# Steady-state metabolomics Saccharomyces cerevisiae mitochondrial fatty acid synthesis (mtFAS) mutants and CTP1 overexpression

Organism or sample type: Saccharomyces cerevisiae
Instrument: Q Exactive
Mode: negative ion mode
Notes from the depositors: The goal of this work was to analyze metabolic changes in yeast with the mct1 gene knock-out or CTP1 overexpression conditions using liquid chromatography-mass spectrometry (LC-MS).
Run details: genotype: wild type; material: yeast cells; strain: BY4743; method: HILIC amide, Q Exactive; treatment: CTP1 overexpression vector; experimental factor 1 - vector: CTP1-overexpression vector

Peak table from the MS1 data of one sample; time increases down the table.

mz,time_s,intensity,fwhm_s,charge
461.209,114,3.3e6,3,-
165.078,114,3.2e6,2,-
261.016,114,3.2e6,1,-
278.116,114,3.1e6,2,-
163.040,114,3.1e6,3,-
428.184,115,1.3e7,2,-
445.200,115,1.1e7,1,-
613.375,115,1.1e7,2,1
431.184,115,8.0e6,2,-
429.192,115,7.3e6,4,-
385.179,115,3.7e6,3,-
225.062,115,3.7e6,4,-
221.155,116,7.4e6,4,-
295.228,116,5.4e6,2,-
110.958,116,5.3e6,1,-
236.106,117,1.3e7,3,1
445.200,117,1.1e7,2,-
243.197,117,9.2e6,3,1
667.422,117,8.7e6,1,-
375.108,117,6.1e6,3,-
403.189,117,5.9e6,2,-
337.134,117,3.7e6,6,-
373.111,117,6.3e6,4,1
82.041,118,7.9e6,3,-
82.030,118,6.1e6,2,-
106.045,118,4.8e6,2,-
165.041,119,1.3e7,3,-
110.958,119,1.1e7,1,-
116.929,119,9.0e6,1,-
129.056,119,7.5e6,3,-
124.992,119,6.9e6,1,-
305.189,119,5.0e6,3,-
223.061,119,4.9e6,3,-
110.976,119,4.4e6,1,-
158.061,119,4.0e6,3,-
126.905,119,3.7e6,2,-
149.010,119,3.5e6,3,-
185.155,119,3.0e6,3,-
339.150,119,9.9e6,3,-
341.147,119,5.8e6,3,-
